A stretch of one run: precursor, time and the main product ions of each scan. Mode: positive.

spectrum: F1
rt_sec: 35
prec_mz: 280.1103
mz: [84.042,86.099,87.099,104.053,120.084,122.050,130.049,133.032,134.037,136.074,149.022,150.057,152.049,164.994,185.091,189.928,192.883,203.100,216.069,216.890,234.109,235.031,250.969,262.074,263.067,270.945,272.175,280.106]
I: [0.068,0.073,0.059,0.287,0.130,0.115,0.113,0.335,0.231,0.085,0.130,1.000,0.076,0.065,0.085,0.141,0.087,0.073,0.189,0.070,0.070,0.065,0.082,0.124,0.065,0.104,0.104,0.130]

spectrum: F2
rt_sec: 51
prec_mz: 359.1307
mz: [83.086,119.047,148.944,159.973,163.079,166.186,180.069,180.979,188.043,189.125,199.181,211.028,213.065,215.141,216.101,219.077,240.986,243.052,258.981,261.143,272.998,292.016,293.028,300.933,302.037,311.135,331.653,342.082]
I: [1.000,0.081,0.117,0.061,0.078,0.110,0.133,0.094,0.123,0.091,0.058,0.084,0.074,0.061,0.097,0.061,0.071,0.074,0.068,0.084,0.068,0.097,0.110,0.117,0.087,0.071,0.097,0.084]

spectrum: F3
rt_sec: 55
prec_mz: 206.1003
mz: [115.055,117.056,118.064,119.067,130.067,132.083,143.070,144.079,144.112,145.085,146.060,147.063,147.114,159.090,160.077,170.060,188.070,189.072,190.078,206.097]
I: [0.015,0.023,0.094,0.018,0.037,0.050,0.030,0.139,0.012,0.012,0.350,0.066,0.012,0.104,0.011,0.050,1.000,0.103,0.015,0.011]

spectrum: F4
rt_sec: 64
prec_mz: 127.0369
mz: [84.959,102.971,117.054,120.984,123.991,127.038]
I: [0.704,0.073,0.044,0.052,0.097,1.000]

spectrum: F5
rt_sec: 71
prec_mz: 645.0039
mz: [130.084,228.945,230.885,298.091,309.979,323.691,333.020,337.201,373.323,376.247,381.082,391.126,398.901,481.196,484.830,486.925,515.845,515.904,517.806,523.688,533.683,541.353,587.956,594.137,607.124,607.255,615.556,619.698]
I: [0.489,0.666,0.511,0.600,0.555,0.822,0.511,0.622,0.533,0.622,0.533,0.578,0.555,0.511,0.733,0.555,1.000,0.711,0.911,0.555,0.533,0.911,0.555,0.533,0.555,0.533,0.844,0.733]

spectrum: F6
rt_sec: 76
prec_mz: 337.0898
mz: [122.012,146.005,221.121,245.937,258.983,263.041,292.944,306.895,308.905,314.206,315.889]
I: [1.000,0.750,0.666,0.972,0.639,0.500,0.778,0.666,0.472,0.528,0.472]

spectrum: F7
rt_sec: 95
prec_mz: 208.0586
mz: [77.036,102.968,131.003,134.059,137.136,143.995,145.103,149.059,161.046,162.053,163.041,163.063,167.020,184.969,190.052,202.999]
I: [0.080,0.055,0.050,0.055,0.077,0.077,0.042,0.042,0.047,1.000,0.105,0.224,0.105,0.100,0.406,0.052]

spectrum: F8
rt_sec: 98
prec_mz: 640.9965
mz: [175.105,186.077,264.947,330.195,331.202,366.153,374.840,378.013,387.251,399.878,405.849,425.846,435.812,444.158,453.710,457.847,472.031,482.897,482.933,489.108,490.467,492.528,511.057,524.913,533.091,544.809,585.752,639.304]
I: [0.692,0.667,0.539,0.718,0.590,0.590,0.872,0.539,0.641,0.539,0.615,0.769,0.667,0.692,0.539,0.539,0.718,0.820,0.615,0.692,0.615,1.000,0.539,0.641,0.923,0.769,0.718,0.539]

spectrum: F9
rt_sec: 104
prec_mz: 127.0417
mz: [79.054,84.045,84.959,86.957,100.076,102.971,103.008,105.004,109.028,120.980,127.038]
I: [0.059,0.066,1.000,0.061,0.056,0.092,0.064,0.043,0.066,0.059,0.758]

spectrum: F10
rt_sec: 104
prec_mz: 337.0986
mz: [125.088,127.954,131.082,155.049,189.014,203.073,204.999,241.046,265.852,290.875,292.115,296.146,335.184]
I: [0.750,0.531,0.781,0.906,0.875,0.593,0.500,0.937,0.656,0.750,0.906,1.000,0.500]

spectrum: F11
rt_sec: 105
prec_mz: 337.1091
mz: [129.064,136.047,147.041,155.000,182.995,198.937,201.011,211.027,214.827,221.043,247.143,259.956,268.916,274.745,285.145,291.037,291.990,299.910,308.041,308.069,313.216,317.032,331.183,334.875,335.012,335.160,335.225]
I: [0.833,1.000,0.611,0.722,0.472,0.583,0.445,0.583,0.472,0.528,0.639,0.611,0.750,0.972,0.528,0.555,0.694,0.445,0.639,0.694,0.583,0.500,0.528,0.555,0.750,0.500,0.500]

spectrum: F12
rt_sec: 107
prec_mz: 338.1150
mz: [200.032,210.946,212.006,217.046,220.131,228.017,233.037,234.112,256.109,260.047,262.028,279.877,282.923,292.982,303.237,318.120,319.155,336.239]
I: [0.634,0.700,0.600,0.533,0.700,0.800,0.567,0.533,0.567,0.800,1.000,0.600,0.900,0.767,0.767,0.867,0.967,0.600]

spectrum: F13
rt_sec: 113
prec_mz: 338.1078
mz: [117.056,129.098,130.064,136.072,149.064,176.071,177.011,181.079,187.096,212.956,214.130,215.065,219.006,230.099,244.057,270.001,273.133,276.072,284.210,289.142,300.915,305.885,309.099,313.209,317.214,318.220,320.190,331.221]
I: [0.604,0.358,0.528,1.000,0.472,0.434,0.566,0.358,0.396,0.340,0.340,0.585,0.679,0.472,0.547,0.453,0.566,0.490,0.472,0.622,0.509,0.622,0.585,0.906,0.490,0.453,0.453,0.396]

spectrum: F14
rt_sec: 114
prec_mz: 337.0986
mz: [86.095,119.087,131.961,174.089,202.996,210.976,219.078,249.126,251.002,267.122,274.950,279.004,289.038,291.147,306.121,308.914,309.001,310.073,312.128,312.989,313.210,326.069,331.214,332.211,334.284,335.082,335.144]
I: [0.373,0.441,0.780,0.339,0.339,0.322,0.322,0.356,0.390,0.441,0.407,0.271,0.356,0.390,0.526,0.339,0.491,0.458,0.424,0.559,0.271,0.356,0.322,0.373,0.271,0.491,1.000]

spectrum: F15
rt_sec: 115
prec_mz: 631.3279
mz: [159.112,172.975,187.109,193.858,199.102,225.004,245.112,250.102,264.078,269.907,286.171,318.072,346.153,362.419,387.223,388.234,426.920,445.222,448.506,461.565,472.789,475.652,487.782,494.989,513.511,521.239,561.482,631.324]
I: [0.219,0.074,0.208,0.062,0.097,0.060,1.000,0.069,0.076,0.076,0.095,0.067,0.088,0.085,0.217,0.095,0.120,0.095,0.099,0.074,0.067,0.060,0.081,0.081,0.065,0.067,0.076,0.656]

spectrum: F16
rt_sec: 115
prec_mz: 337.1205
mz: [86.097,96.050,120.082,133.098,151.110,189.120,198.093,206.117,216.919,223.073,225.076,234.098,234.124,235.011,247.770,258.963,262.931,289.016,297.051,300.934,305.981,312.147,313.125,320.153,321.390,329.988,330.196]
I: [0.463,0.500,0.315,0.333,0.315,0.389,0.667,0.463,0.444,0.352,0.629,0.315,0.352,0.574,0.722,0.389,0.296,0.315,0.389,0.519,0.352,1.000,0.389,0.315,0.444,0.574,0.648]

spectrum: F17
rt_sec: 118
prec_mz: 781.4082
mz: [130.046,140.059,154.087,166.184,181.091,187.093,188.112,197.997,199.104,229.113,258.147,265.143,349.133,355.192,366.138,367.202,368.193,384.939,409.380,440.830,485.129,527.003,542.215,553.283,563.424,599.412,666.958,781.408]
I: [0.069,0.074,0.085,0.090,0.072,0.146,0.104,0.074,0.159,0.104,0.067,0.069,0.065,0.072,0.125,0.141,0.076,0.074,0.076,0.088,0.062,0.090,0.062,0.083,0.083,0.079,0.083,1.000]

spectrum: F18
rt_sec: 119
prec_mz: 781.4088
mz: [141.108,154.089,181.098,187.107,188.116,199.105,204.087,205.084,209.087,229.124,258.147,278.147,279.152,292.093,355.201,356.206,357.193,367.203,380.120,410.213,415.098,547.777,553.295,595.306,600.689,707.259,763.368,781.407]
I: [0.065,0.065,0.137,0.450,0.054,0.085,0.052,0.056,0.075,0.105,0.060,0.075,0.052,0.056,0.149,0.071,0.052,0.085,0.052,0.069,0.071,0.067,0.133,0.165,0.052,0.069,0.056,1.000]

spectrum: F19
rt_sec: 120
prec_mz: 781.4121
mz: [187.110,187.142,189.084,199.108,204.079,229.121,258.143,355.201,356.203,367.199,409.818,466.233,480.235,505.900,514.348,515.207,540.003,548.097,553.297,554.282,595.316,622.034,634.210,663.858,674.961,706.888,723.486,781.406]
I: [0.466,0.069,0.071,0.217,0.120,0.097,0.109,0.155,0.088,0.124,0.062,0.097,0.067,0.067,0.062,0.075,0.062,0.067,0.152,0.062,0.073,0.069,0.071,0.073,0.082,0.082,0.090,1.000]

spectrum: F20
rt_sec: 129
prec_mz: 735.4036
mz: [169.105,186.075,195.119,202.129,239.029,256.126,266.150,274.131,324.944,347.156,351.175,365.221,371.192,372.194,399.830,412.118,446.016,463.402,494.120,494.698,546.204,559.021,562.026,562.848,587.681,669.267,733.654,735.400]
I: [0.197,0.136,0.095,0.095,0.095,0.098,0.203,0.119,0.139,0.105,0.102,0.220,1.000,0.153,0.085,0.122,0.112,0.108,0.146,0.105,0.098,0.092,0.119,0.088,0.098,0.108,0.149,0.647]

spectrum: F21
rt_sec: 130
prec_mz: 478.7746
mz: [85.084,116.073,129.105,183.148,187.090,198.125,199.108,217.005,217.114,218.127,219.155,226.118,228.178,237.127,295.816,300.153,373.857,374.029,406.053,417.921,419.256,443.073,447.455,457.255,459.706,461.264,469.774,478.769]
I: [0.092,0.126,0.249,0.085,0.123,0.235,0.102,0.126,1.000,0.119,0.099,0.427,0.160,0.113,0.085,0.109,0.099,0.102,0.171,0.130,0.229,0.092,0.092,0.092,0.109,0.164,0.150,0.106]

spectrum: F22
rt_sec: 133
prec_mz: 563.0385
mz: [150.072,194.019,208.050,227.926,271.025,272.032,293.016,293.973,294.014,294.046,295.011,308.980,311.012,325.107,337.112,363.004,366.150,388.136,393.398,397.061,409.045,414.332,423.164,425.503,426.176,452.145,465.857,473.702]
I: [0.034,0.038,0.046,0.034,0.068,0.037,1.000,0.035,0.101,0.063,0.080,0.038,0.061,0.048,0.044,0.109,0.034,0.056,0.039,0.035,0.048,0.049,0.038,0.035,0.037,0.040,0.037,0.037]

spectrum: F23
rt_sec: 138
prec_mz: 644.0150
mz: [90.978,126.053,154.997,192.982,266.298,267.166,362.179,364.833,390.928,396.981,420.248,438.128,446.045,468.208,469.566,519.329,520.755,524.778,526.166,541.210,542.487,550.206,561.133,561.713,580.657,581.071,641.862,644.012]
I: [0.120,0.089,0.106,0.096,0.079,0.092,0.082,0.092,0.096,0.106,0.079,0.079,0.103,0.082,0.127,0.096,0.089,0.096,0.140,0.096,0.096,0.079,0.151,0.103,0.099,0.082,0.130,1.000]

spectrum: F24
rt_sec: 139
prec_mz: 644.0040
mz: [144.080,171.113,204.088,205.087,274.137,318.842,334.922,354.144,356.716,367.138,375.284,379.739,396.160,411.011,423.037,439.448,446.940,479.459,481.822,490.064,524.367,527.845,539.060,546.120,569.471,600.392,641.000,644.007]
I: [0.078,0.088,0.115,0.084,0.081,0.078,0.132,0.108,0.101,0.105,0.108,0.088,0.095,0.112,0.088,0.122,0.105,0.122,0.081,0.095,0.112,0.105,0.081,0.142,0.145,0.105,0.176,1.000]

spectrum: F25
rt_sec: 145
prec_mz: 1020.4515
mz: [204.091,213.124,272.132,284.102,301.129,318.109,323.130,327.147,372.188,384.167,394.172,404.184,435.673,581.977,606.254,610.777,644.268,653.317,671.323,704.811,724.917,749.994,751.333,752.486,845.168,874.392,875.405,1020.451]
I: [0.149,0.344,0.052,0.059,0.138,0.049,0.049,0.055,0.072,0.089,0.081,0.049,0.053,0.050,0.052,0.052,0.058,0.056,0.063,0.052,0.055,0.052,0.050,0.056,0.050,0.205,0.116,1.000]

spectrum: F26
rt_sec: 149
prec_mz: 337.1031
mz: [84.963,129.100,135.079,137.082,155.976,165.836,169.018,169.049,175.035,175.064,188.022,209.101,222.058,227.035,236.088,237.135,238.992,250.946,252.053,261.102,272.916,284.933,305.026,307.276,316.854,319.931,330.774,337.106]
I: [0.063,0.075,0.049,0.077,0.052,0.057,0.060,0.052,0.083,0.066,0.095,0.052,0.057,0.083,0.092,0.063,0.052,0.054,0.095,0.060,0.080,0.069,0.086,0.060,0.060,0.063,0.112,1.000]

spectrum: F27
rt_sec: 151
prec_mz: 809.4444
mz: [199.108,209.089,215.138,215.160,314.147,355.229,367.194,383.230,451.456,459.036,484.289,484.475,486.013,498.099,503.053,507.444,535.700,564.650,581.331,595.295,606.374,616.932,639.053,641.652,644.014,726.379,748.811,809.440]
I: [0.172,0.113,0.318,0.106,0.086,0.096,0.129,0.086,0.093,0.099,0.136,0.093,0.132,0.169,0.142,0.109,0.119,0.093,0.176,0.096,0.156,0.093,0.103,0.086,0.298,0.093,0.103,1.000]

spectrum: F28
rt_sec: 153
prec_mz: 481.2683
mz: [110.100,120.059,126.064,131.068,138.049,162.093,174.022,212.076,274.843,275.848,280.172,281.974,323.979,333.047,339.080,343.752,357.094,393.146,393.297,399.460,404.886,413.082,439.226,444.056,453.066,467.892,479.162,481.266]
I: [0.103,0.110,0.155,0.096,0.086,0.089,0.086,0.086,0.107,0.089,0.096,0.100,0.100,0.086,0.096,0.086,0.096,0.096,0.120,0.093,0.113,0.144,0.120,0.113,0.089,0.096,0.089,1.000]

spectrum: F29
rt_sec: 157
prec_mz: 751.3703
mz: [126.051,138.056,168.064,186.078,187.145,204.086,212.077,366.097,366.139,367.138,368.146,441.515,453.051,484.962,508.415,508.513,518.069,530.563,532.145,543.255,545.298,589.310,622.020,629.941,639.279,644.950,670.335,751.378]
I: [0.230,0.459,0.097,0.178,0.146,0.748,0.097,0.107,1.000,0.107,0.107,0.123,0.117,0.094,0.100,0.097,0.094,0.094,0.178,0.097,0.243,0.097,0.120,0.094,0.104,0.107,0.178,0.100]

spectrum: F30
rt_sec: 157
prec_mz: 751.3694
mz: [138.054,144.064,162.115,168.063,181.096,186.076,204.086,205.091,215.135,228.177,347.153,365.956,366.143,367.143,408.176,409.214,489.370,509.230,545.297,557.277,577.407,581.593,589.318,670.350,673.035,682.880,701.819,751.365]
I: [0.669,0.106,0.098,0.224,0.084,0.196,0.552,0.177,0.118,0.087,0.092,0.129,1.000,0.266,0.084,0.098,0.090,0.090,0.252,0.095,0.095,0.087,0.095,0.112,0.092,0.092,0.084,0.090]

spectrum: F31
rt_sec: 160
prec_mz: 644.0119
mz: [144.055,168.069,192.114,233.999,291.093,302.834,310.894,341.102,349.350,355.981,366.950,416.235,449.036,510.208,521.164,530.304,534.020,538.890,538.923,550.866,558.944,559.589,561.538,564.870,564.953,602.037,641.006,644.011]
I: [0.102,0.129,0.082,0.094,0.070,0.073,0.099,0.079,0.073,0.085,0.085,0.070,0.088,0.079,0.079,0.076,0.073,0.082,0.079,0.096,0.099,0.070,0.091,0.070,0.094,0.091,0.137,1.000]

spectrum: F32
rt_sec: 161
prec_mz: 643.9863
mz: [138.056,172.115,205.098,225.068,246.158,268.087,322.945,356.059,359.883,366.137,372.194,375.119,375.680,408.473,448.140,482.014,505.706,543.251,553.229,562.812,567.921,596.495,600.637,602.018,605.724,628.340,641.024,641.841]
I: [0.520,0.640,0.580,0.580,0.580,0.540,0.600,0.540,0.760,0.600,0.520,0.520,0.640,0.640,0.580,0.580,0.520,0.520,0.740,0.520,0.660,0.660,0.520,1.000,0.640,0.540,0.780,0.520]

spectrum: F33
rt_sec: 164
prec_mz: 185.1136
mz: [97.976,98.988,99.977,102.972,117.977,119.962,142.061,144.982,145.044,146.993,150.000,152.144,153.039,153.950,157.979,158.944,161.093,163.113,177.058,180.017,181.905,181.997,185.115]
I: [0.099,0.089,0.070,0.096,0.086,0.089,0.096,0.096,0.073,0.092,0.111,0.092,0.092,0.083,0.057,0.099,0.070,0.064,0.057,0.073,0.061,0.111,1.000]

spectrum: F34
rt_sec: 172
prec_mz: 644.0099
mz: [99.062,155.079,193.989,216.059,251.014,347.100,367.976,394.113,408.824,417.239,433.107,455.246,463.687,477.755,527.268,536.133,542.692,542.954,550.826,556.789,572.405,579.931,583.915,588.665,596.930,641.259,641.849,644.014]
I: [0.066,0.080,0.077,0.085,0.064,0.082,0.074,0.112,0.106,0.090,0.093,0.072,0.074,0.077,0.082,0.069,0.109,0.072,0.066,0.074,0.093,0.088,0.082,0.066,0.077,0.072,0.093,1.000]

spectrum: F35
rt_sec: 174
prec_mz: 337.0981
mz: [111.119,124.077,125.078,165.057,182.087,194.113,199.937,207.133,209.909,228.918,233.162,237.014,259.102,272.879,280.941,280.978,292.903,295.196,302.042,315.998,322.869,325.931,331.222,335.073,335.164,335.252]
I: [0.673,0.449,0.429,0.571,0.633,0.388,0.388,0.510,0.470,0.470,1.000,0.613,0.429,0.857,0.449,0.653,0.388,0.408,0.429,0.429,0.388,0.449,0.715,0.919,0.755,0.857]

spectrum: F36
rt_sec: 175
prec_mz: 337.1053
mz: [125.026,132.906,136.075,143.113,165.071,167.029,182.081,183.033,183.090,186.068,196.084,219.119,222.004,223.064,235.085,250.853,254.943,258.085,265.114,266.991,272.014,292.139,305.112,314.706,317.142,332.216,335.223,337.106]
I: [0.074,0.041,0.043,0.043,0.059,0.046,0.130,0.051,0.066,0.046,0.048,0.061,0.084,0.069,0.059,0.051,0.056,0.071,0.064,0.056,0.061,0.043,0.046,0.074,0.051,0.061,0.071,1.000]

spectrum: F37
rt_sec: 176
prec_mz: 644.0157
mz: [112.992,147.062,159.114,226.120,252.118,258.920,259.068,272.172,315.008,356.923,372.852,391.183,396.236,427.007,431.526,435.476,452.825,477.990,497.072,526.836,548.129,576.294,590.664,603.038,610.305,622.021,635.660,644.012]
I: [0.072,0.078,0.069,0.081,0.081,0.072,0.075,0.123,0.111,0.105,0.087,0.066,0.096,0.075,0.099,0.069,0.078,0.066,0.096,0.084,0.075,0.081,0.102,0.114,0.072,0.123,0.093,1.000]

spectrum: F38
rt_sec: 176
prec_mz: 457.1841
mz: [136.075,140.064,156.087,158.069,164.071,172.084,204.085,221.152,241.069,245.105,245.913,271.086,303.185,314.089,332.098,333.103,334.132,337.206,344.115,358.932,366.935,371.209,376.889,391.929,392.324,395.954,430.439,457.181]
I: [0.140,0.050,0.043,0.041,0.119,0.059,0.050,0.049,0.057,0.047,0.041,0.110,0.041,0.050,1.000,0.134,0.049,0.043,0.056,0.043,0.044,0.041,0.040,0.043,0.049,0.050,0.050,0.053]

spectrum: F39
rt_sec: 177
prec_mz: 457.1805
mz: [134.045,153.098,155.002,190.925,196.913,212.131,230.041,262.000,297.052,314.086,332.018,332.097,333.099,339.088,343.124,370.879,379.357,379.656,381.020,381.875,381.982,402.914,404.836,433.451,435.084,435.157,441.670,455.253]
I: [0.085,0.057,0.055,0.049,0.063,0.049,0.053,0.051,0.049,0.146,0.061,1.000,0.133,0.051,0.063,0.063,0.057,0.057,0.101,0.053,0.055,0.077,0.073,0.065,0.055,0.071,0.077,0.073]

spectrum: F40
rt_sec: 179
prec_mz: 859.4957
mz: [170.138,171.112,197.131,217.125,219.148,225.091,247.150,280.176,296.199,297.200,298.177,302.162,371.195,445.245,476.839,480.721,512.308,516.323,543.036,605.181,615.383,624.494,643.386,644.012,644.395,679.084,809.377,859.494]
I: [0.083,0.092,0.147,0.149,0.103,0.086,0.161,0.098,0.126,0.175,0.089,0.098,0.098,0.089,0.101,0.089,0.118,0.095,0.089,0.101,0.129,0.086,0.290,0.115,0.126,0.092,0.092,1.000]

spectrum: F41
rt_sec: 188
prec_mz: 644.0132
mz: [86.096,120.084,194.901,197.824,236.873,260.047,332.142,365.405,371.876,395.854,423.167,442.913,457.095,462.781,505.957,523.782,541.661,543.211,548.960,560.792,564.955,565.856,583.833,588.628,589.682,593.432,641.004,644.008]
I: [0.054,0.066,0.076,0.066,0.070,0.064,0.068,0.066,0.054,0.058,0.062,0.074,0.056,0.054,0.058,0.064,0.062,0.076,0.086,0.103,0.054,0.060,0.066,0.056,0.060,0.056,0.078,1.000]

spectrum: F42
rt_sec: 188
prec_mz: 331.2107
mz: [84.956,86.096,105.022,149.059,153.101,170.997,181.094,183.008,183.092,212.920,244.138,253.015,255.110,262.144,265.014,276.838,292.064,296.130,301.163,307.925,310.847,311.144,314.068,315.162,322.076,326.921,329.165,331.210]
I: [0.064,0.089,0.067,0.081,0.092,0.064,0.078,0.103,0.078,0.056,0.081,0.050,0.050,0.073,0.056,0.103,0.056,0.073,0.073,0.056,0.050,0.078,0.087,0.059,0.073,0.081,0.059,1.000]

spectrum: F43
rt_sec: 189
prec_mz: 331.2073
mz: [74.987,106.064,149.059,151.148,164.091,165.063,166.976,167.046,168.868,188.028,191.044,209.113,210.093,212.092,226.069,233.154,236.958,247.025,251.218,277.178,287.141,294.034,301.027,301.126,303.079,313.175,329.197,331.210]
I: [0.094,0.061,0.125,0.055,0.061,0.066,0.078,0.055,0.069,0.094,0.091,0.069,0.061,0.069,0.072,0.078,0.089,0.066,0.069,0.078,0.078,0.066,0.058,0.108,0.058,0.061,0.205,1.000]

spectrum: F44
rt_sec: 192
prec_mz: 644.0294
mz: [186.060,206.047,215.030,222.110,243.868,278.728,301.204,303.089,304.881,328.231,343.178,387.145,415.115,426.128,442.322,494.147,495.176,509.100,518.018,541.255,556.500,581.275,585.952,590.071,617.161,628.388,640.861,641.014]
I: [0.449,0.377,0.449,0.464,0.391,0.478,0.435,0.377,0.362,0.362,0.362,0.435,0.493,0.391,0.449,0.493,0.449,0.449,0.391,0.435,0.377,0.391,0.435,0.406,0.493,0.522,0.507,1.000]

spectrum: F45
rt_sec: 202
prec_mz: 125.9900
mz: [84.082,84.960,102.968,116.981,120.974,121.034]
I: [0.064,1.000,0.133,0.044,0.047,0.089]

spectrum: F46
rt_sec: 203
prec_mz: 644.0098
mz: [116.919,121.061,185.953,197.014,205.097,237.996,239.034,256.036,312.345,363.657,364.940,368.282,414.930,480.102,483.991,495.025,499.296,504.703,515.056,525.075,566.874,567.492,576.924,582.452,591.395,602.883,604.418,644.010]
I: [0.081,0.097,0.081,0.084,0.078,0.078,0.097,0.091,0.081,0.088,0.075,0.071,0.088,0.075,0.110,0.088,0.078,0.075,0.071,0.084,0.101,0.075,0.075,0.084,0.088,0.107,0.071,1.000]

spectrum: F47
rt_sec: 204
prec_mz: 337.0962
mz: [100.975,132.927,172.970,198.135,205.997,207.004,220.899,242.942,266.956,292.985,297.150,306.340,318.760,326.159,335.174,337.100]
I: [0.062,0.045,0.114,0.038,0.038,0.060,0.064,0.052,0.045,0.069,0.048,0.071,0.067,0.060,0.055,1.000]

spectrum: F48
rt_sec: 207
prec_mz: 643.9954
mz: [98.058,121.084,127.065,197.018,217.104,229.157,264.108,266.860,289.926,305.169,307.161,343.292,357.008,376.097,400.015,407.810,414.090,434.077,474.425,509.434,516.032,552.951,554.909,571.390,599.174,602.004,613.758,642.248]
I: [0.756,0.729,0.567,0.919,0.676,0.676,0.865,0.756,0.649,0.676,0.594,0.838,0.594,0.783,1.000,1.000,0.649,0.622,0.756,0.622,0.919,0.594,0.783,0.865,0.622,0.703,0.622,0.703]

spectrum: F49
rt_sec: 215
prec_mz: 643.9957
mz: [97.067,173.125,180.151,209.128,251.908,255.217,283.111,304.951,305.962,312.950,328.199,346.994,348.708,351.365,379.292,387.058,402.276,422.027,470.484,479.207,505.026,506.942,524.259,543.395,566.043,641.005,641.339,641.514]
I: [0.636,0.659,0.568,0.682,0.659,0.523,0.591,0.727,0.523,0.591,0.773,0.636,0.568,0.636,0.841,0.523,0.750,0.682,1.000,0.523,0.545,0.545,0.636,0.659,0.545,0.659,0.545,0.568]

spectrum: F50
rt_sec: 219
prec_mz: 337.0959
mz: [125.078,187.062,190.120,197.013,201.002,206.886,208.973,209.074,210.897,211.053,230.917,246.973,284.880,292.884,296.013,300.743,302.067,306.905,309.958,313.058,313.209,315.132,321.167,323.108,324.142,327.181,331.223,335.193]
I: [0.243,0.171,0.189,0.207,0.234,0.216,0.189,0.379,0.288,0.252,0.288,0.352,0.243,0.207,0.234,0.352,0.198,0.207,0.361,0.216,0.198,0.415,0.288,0.189,1.000,0.234,0.333,0.180]

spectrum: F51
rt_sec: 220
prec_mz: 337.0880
mz: [156.953,175.832,195.162,215.035,225.955,227.008,239.113,241.134,263.089,263.250,265.111,268.873,273.072,273.997,274.881,277.978,283.007,290.939,291.991,299.138,300.972,312.906,313.195,319.155,321.075,321.210,324.135,330.170]
I: [0.526,0.579,0.553,0.895,0.605,0.710,0.553,0.579,0.763,0.710,0.553,0.553,1.000,0.658,0.658,0.737,0.763,0.553,0.553,0.710,0.710,0.737,0.763,0.553,0.553,0.631,0.579,0.710]

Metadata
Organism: Homo sapiens
Mass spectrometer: impact
Extract: ethanol-water (9:1)
Time: day 2
Material: feces
Method: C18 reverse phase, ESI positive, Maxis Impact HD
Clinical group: healthy
Study: Malawi Legume Study
MassIVE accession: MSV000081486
